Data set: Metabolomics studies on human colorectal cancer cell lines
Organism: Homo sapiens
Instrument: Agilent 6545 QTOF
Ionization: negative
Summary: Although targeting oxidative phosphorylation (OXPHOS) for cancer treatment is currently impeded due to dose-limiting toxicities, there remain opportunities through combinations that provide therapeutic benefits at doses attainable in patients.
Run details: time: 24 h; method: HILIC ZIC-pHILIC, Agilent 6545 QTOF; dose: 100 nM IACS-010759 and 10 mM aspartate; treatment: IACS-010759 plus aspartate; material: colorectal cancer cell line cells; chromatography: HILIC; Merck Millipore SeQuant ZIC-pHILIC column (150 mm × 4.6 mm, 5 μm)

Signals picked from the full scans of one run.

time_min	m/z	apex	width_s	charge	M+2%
30.15	480.970	5.2e3	63	-	-
30.15	172.989	3.7e3	9	-	-
30.15	272.883	3.1e3	10	-	-
30.15	100.946	3.1e3	22	-	-
30.15	254.041	2.7e3	7	-	-
30.15	616.090	2.6e3	9	-	-
30.15	340.987	2.5e3	3	-	-
30.15	608.605	2.4e3	13	-	-
30.15	472.962	2.4e3	7	-	-
30.15	483.908	2.3e3	6	-	-
30.16	430.995	3.9e3	39	-	-
30.16	242.981	2.8e3	66	-	-
30.16	147.027	2.6e3	65	-	-
30.16	390.983	2.6e3	7	-	-
30.16	630.015	2.5e3	33	-	-
30.16	328.945	2.2e3	16	-	-
30.17	132.923	8.2e3	18	-	-
30.17	430.973	8.1e3	56	-	-
30.17	329.092	7.2e3	113	-	-
30.17	297.172	6.2e3	73	-	-
30.17	528.040	4.8e3	13	-	-
30.17	121.043	4.4e3	41	-	-
30.17	189.037	4.2e3	6	-	-
30.17	198.971	3.8e3	24	-	-
30.17	132.938	3.7e3	23	-	-
30.17	587.855	3.4e3	22	-	-
30.17	191.017	3.2e3	124	-	-
30.17	561.868	3.1e3	17	-	-
30.17	530.966	2.9e3	53	-	-
30.17	486.135	2.6e3	10	-	-
30.17	241.016	2.4e3	59	-	-
30.18	494.992	1.0e4	23	-	-
30.18	190.031	9.6e3	128	-	-
30.18	95.980	7.2e3	14	-	-
30.18	518.850	5.3e3	9	-	-
30.18	604.012	4.6e3	10	1	-
30.18	329.114	3.7e3	112	-	-
30.18	77.970	3.7e3	15	-	-
30.18	294.134	3.3e3	75	-	-
30.18	343.055	3.3e3	13	-	-
30.18	635.085	3.2e3	8	-	-
30.18	599.097	3.0e3	31	2	-
30.18	139.999	2.9e3	22	-	-
30.18	718.108	2.6e3	7	-	-
30.18	854.168	2.5e3	16	-	-
30.18	257.943	2.3e3	15	-	-
30.18	303.114	2.3e3	8	-	-
30.18	136.937	2.2e3	5	-	-
30.19	100.934	6.3e3	20	-	-
30.19	96.980	5.9e3	14	-	-
30.19	544.847	5.4e3	13	1	32
30.19	232.925	5.3e3	9	-	-
30.19	251.049	5.0e3	33	-	-
30.19	437.089	4.8e3	87	-	-
30.19	265.152	4.8e3	14	-	-
30.19	441.873	4.8e3	12	-	-
30.19	95.992	4.8e3	14	-	-
30.19	338.902	4.6e3	10	-	-
30.19	380.927	4.5e3	5	-	-
30.19	269.012	4.4e3	107	-	-
30.19	608.106	4.0e3	28	-	-
30.19	716.604	3.8e3	11	-	-
30.19	183.012	3.5e3	73	-	-
30.19	617.165	3.5e3	55	-	-
30.19	442.870	3.5e3	12	-	-
30.19	233.039	3.4e3	22	-	-
30.19	312.193	3.2e3	9	-	-
30.19	154.962	3.0e3	15	-	-
30.19	1016.133	2.7e3	71	1	-
30.19	1034.143	2.5e3	21	1	-
30.19	528.069	2.5e3	7	-	-
30.19	395.983	2.4e3	9	-	-
30.19	621.827	2.4e3	10	-	-
30.19	135.985	2.4e3	8	-	-
30.19	563.860	2.3e3	11	-	-
30.19	500.150	2.3e3	8	-	-
30.19	310.906	2.3e3	5	-	-
30.21	115.920	1.1e4	25	-	-
30.21	498.977	9.1e3	16	-	-
30.21	396.866	7.4e3	9	1	26
30.21	172.974	5.3e3	5	-	-
30.21	391.093	4.7e3	70	-	-
30.21	671.094	4.3e3	91	1	-
30.21	1007.000	4.3e3	56	1	-
30.21	485.158	4.0e3	10	-	-
30.21	379.931	3.7e3	31	-	-
30.21	347.125	3.6e3	14	-	-
30.21	342.047	3.4e3	15	-	-
30.21	326.207	3.2e3	11	-	-
30.21	345.041	3.1e3	9	-	-
30.21	209.026	3.0e3	10	-	-
30.21	437.111	2.8e3	11	-	-
30.21	209.008	2.8e3	16	-	-
30.21	414.878	2.8e3	7	-	-
30.21	78.968	2.7e3	11	-	-
30.21	852.177	2.6e3	26	-	-
30.21	687.120	2.6e3	53	-	-
30.21	362.895	2.6e3	20	-	-
30.21	96.960	2.5e3	9	-	-
30.21	651.096	2.4e3	11	-	-
30.21	267.162	2.4e3	5	-	-
30.21	770.804	2.3e3	12	-	-
30.21	543.875	2.3e3	8	-	-
30.21	325.046	2.3e3	16	-	-
30.21	647.822	2.3e3	11	-	-
30.21	535.081	2.3e3	7	-	-
30.21	376.053	2.2e3	9	-	-
30.22	135.945	8.3e3	10	-	-
30.22	439.875	7.5e3	10	-	-
30.22	146.039	6.4e3	124	-	-
30.22	451.078	6.1e3	85	1	-
30.22	835.155	5.8e3	78	1	-
30.22	283.283	5.3e3	97	-	-
30.22	135.970	5.3e3	36	-	-
30.22	648.025	4.5e3	64	-	-
30.22	439.899	3.7e3	7	-	-
30.22	622.824	3.5e3	12	-	-
30.22	666.831	3.4e3	16	-	-
30.22	617.100	3.4e3	8	-	-
30.22	327.183	3.0e3	18	-	-
30.22	474.843	2.8e3	5	-	-
30.22	406.925	2.7e3	20	-	-
30.22	162.956	2.7e3	15	-	-
30.22	516.570	2.7e3	9	-	-
30.22	517.855	2.6e3	8	-	-
30.22	225.004	2.6e3	5	-	-
30.22	98.956	2.3e3	74	-	-
30.22	519.849	2.3e3	7	-	-
30.23	817.144	8.1e3	74	1	22
30.23	335.902	6.2e3	9	-	-
30.23	708.094	5.9e3	23	2	-
30.23	291.160	5.1e3	14	-	-
30.23	416.112	4.8e3	13	-	-
30.23	717.601	3.9e3	19	-	-
30.23	500.839	3.7e3	9	1	-
30.23	234.956	3.3e3	21	-	-
30.23	259.921	3.2e3	18	-	-
30.23	411.089	3.0e3	9	-	-
30.23	335.036	2.9e3	7	-	-
30.23	606.107	2.8e3	65	-	-
30.23	391.115	2.8e3	22	-	-
30.23	471.116	2.6e3	20	-	-
30.23	360.036	2.5e3	42	-	-
30.23	505.035	2.4e3	10	-	-
30.23	207.011	2.2e3	10	-	-
30.23	318.887	2.2e3	9	-	-
30.24	331.001	1.0e4	14	-	-
30.24	380.906	9.6e3	17	1	21
30.24	652.085	8.3e3	91	1	22
30.24	484.879	7.4e3	16	1	-
30.24	342.025	6.8e3	112	-	-
30.24	344.062	5.6e3	14	-	-
30.24	115.934	5.2e3	28	-	-
30.24	853.167	4.4e3	21	-	-
30.24	543.849	4.3e3	11	-	-
30.24	257.925	3.5e3	16	-	-
30.24	335.923	3.4e3	10	-	-
30.24	376.031	3.4e3	96	-	-
30.24	518.876	2.7e3	4	-	-
30.24	260.919	2.4e3	16	-	-
30.24	692.827	2.3e3	25	-	-
30.25	670.097	7.6e3	21	-	-
30.25	347.103	5.8e3	101	-	-
30.25	224.020	3.4e3	96	-	-
30.25	669.111	2.9e3	45	-	-
30.25	291.182	2.6e3	9	-	-
30.25	163.051	2.4e3	11	-	-
30.25	739.167	2.3e3	17	-	-
30.26	326.031	7.9e3	33	-	-
30.26	634.075	7.5e3	114	-	-
30.26	717.103	5.3e3	22	-	-
30.26	483.883	5.1e3	16	-	-
30.26	726.106	4.7e3	14	-	-
30.26	508.065	3.7e3	24	-	-
30.26	137.940	3.2e3	13	-	-
30.26	66.010	2.8e3	47	-	-
30.26	688.115	2.3e3	23	-	-
30.27	268.009	1.0e4	124	-	-
30.27	444.995	9.5e3	37	-	-
30.27	507.563	3.1e3	64	-	-
30.27	665.833	2.7e3	16	-	-
30.27	301.931	2.6e3	37	-	-
30.28	128.021	6.6e3	36	-	-
30.28	648.819	2.5e3	14	-	-
30.28	254.039	2.2e3	7	-	-
30.30	691.828	2.5e3	22	-	-
30.31	128.035	4.0e3	44	-	-
30.33	86.000	1.0e4	84	-	-
30.35	380.928	2.8e3	4	-	-
30.36	339.924	7.2e3	94	-	-
30.40	255.252	6.4e3	83	-	-
30.41	256.236	2.6e3	71	-	-
30.44	981.011	3.7e3	60	-	-
30.44	644.985	2.7e3	5	-	-
30.44	234.956	2.5e3	5	-	-
30.44	99.926	2.4e3	9	-	-
30.45	254.001	2.5e3	4	-	-
30.45	342.048	2.2e3	7	-	-
30.47	326.051	3.5e3	15	-	-
30.50	344.044	4.5e3	4	-	-
